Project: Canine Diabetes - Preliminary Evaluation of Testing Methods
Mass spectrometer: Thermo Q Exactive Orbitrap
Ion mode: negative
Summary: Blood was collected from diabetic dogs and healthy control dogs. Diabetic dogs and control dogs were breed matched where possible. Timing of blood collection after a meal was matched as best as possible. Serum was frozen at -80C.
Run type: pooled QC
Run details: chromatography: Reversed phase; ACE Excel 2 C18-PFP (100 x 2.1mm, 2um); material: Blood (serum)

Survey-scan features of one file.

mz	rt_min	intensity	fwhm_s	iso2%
92.0066	6.22	1.9e5	2	-
144.0302	6.22	1.1e5	70	-
114.0196	6.22	2.9e5	88	-
316.0671	6.23	1.8e5	3	-
310.0019	6.23	1.5e5	5	-
362.0169	6.23	1.5e5	5	-
226.0720	6.23	1.1e5	3	-
97.0040	6.23	3.5e5	4	-
170.0918	6.23	3.5e5	3	-
92.0250	6.23	1.9e5	5	-
180.0665	6.24	2.3e5	3	-
132.9950	6.24	2.2e5	3	-
138.0309	6.24	2.1e5	13	-
148.9545	6.24	1.9e5	6	-
338.0194	6.24	1.1e5	5	-
117.0193	6.24	1.1e5	5	-
289.9442	6.24	1.0e5	3	-
210.9722	6.24	1.0e5	3	-
294.0295	6.24	7.0e5	4	-
300.0467	6.24	1.8e5	5	-
261.0911	6.25	3.2e5	2	-
218.9967	6.25	1.4e5	5	-
157.0254	6.25	1.6e5	69	-
96.0088	6.25	1.1e5	32	-
142.0146	6.25	1.1e5	56	-
130.0145	6.26	6.0e5	62	-
103.0034	6.26	4.0e5	57	-
219.0872	6.26	3.9e5	2	-
102.0194	6.26	1.4e5	82	-
171.0411	6.26	1.3e5	45	-
223.0377	6.26	1.0e5	3	-
92.0066	6.26	1.9e5	6	-
132.0302	6.27	1.7e5	75	-
310.0791	6.28	2.0e5	2	-
112.0039	6.28	1.9e5	63	-
118.0145	6.28	2.2e5	91	-
92.0250	6.28	2.1e5	3	-
75.0082	6.28	1.8e5	87	-
208.9760	6.28	1.4e5	7	-
139.0149	6.29	1.1e5	69	-
141.0194	6.30	2.3e5	3	-
197.0679	6.30	3.2e5	2	-
92.0250	6.31	2.1e5	1	-
89.0238	6.32	4.7e5	8	-
174.0593	6.33	3.3e5	3	-
92.0250	6.33	2.1e5	2	-
394.0752	6.33	1.4e5	2	-
88.9653	6.33	1.2e5	6	-
416.0833	6.33	3.9e5	2	5
169.0254	6.33	1.2e5	63	-
103.0146	6.37	1.6e5	102	-
233.0293	6.37	1.1e5	2	-
159.0663	6.37	2.7e5	3	-
92.0066	6.38	2.0e5	5	-
217.1192	6.46	1.5e5	3	-
204.9808	6.48	1.7e5	11	-
96.9598	6.48	1.0e5	90	-
207.0774	6.49	6.2e5	3	-
253.0829	6.49	2.8e5	3	-
190.0509	6.49	2.7e5	2	-
275.0653	6.49	1.6e5	2	-
205.0716	6.49	1.4e5	2	-
173.0454	6.49	2.5e5	3	-
174.0593	6.50	3.1e5	2	7
195.0522	6.50	1.3e5	2	-
211.0835	6.51	1.3e5	2	-
147.0663	6.52	2.8e5	2	-
156.0666	6.52	1.1e5	16	-
92.0066	6.54	2.1e5	13	-
89.0240	6.54	4.7e5	134	-
196.0615	6.55	9.9e4	2	-
84.0087	6.55	5.0e5	88	-
161.0456	6.55	1.0e5	3	-
126.9050	6.56	2.5e5	3	-
219.0873	6.56	2.4e5	2	-
283.0682	6.57	3.4e5	2	-
188.0928	6.62	1.0e5	3	-
286.0908	6.63	1.3e5	2	-
308.0986	6.63	1.3e5	2	-
169.0982	6.64	6.1e5	3	-
142.0873	6.64	4.5e5	3	-
92.0066	6.64	1.8e5	2	-
199.0612	6.66	1.5e5	2	-
246.0076	6.70	6.5e5	3	4
158.0822	6.70	1.3e5	3	-
147.0663	6.72	2.2e5	2	-
99.0197	6.73	1.6e5	75	-
111.0199	6.73	1.9e5	100	-
327.0945	6.73	1.5e5	2	-
98.0245	6.74	2.4e5	96	-
365.1353	6.74	1.6e5	2	-
137.0356	6.74	1.6e5	79	-
225.0880	6.74	2.2e5	3	-
92.0066	6.74	2.0e5	8	-
144.0666	6.75	7.0e5	3	-
92.0250	6.76	2.3e5	29	-
143.0713	6.76	1.8e5	2	-
315.0832	6.76	1.0e5	2	-
329.0877	6.76	1.6e5	2	-
92.0066	6.81	1.9e5	1	-
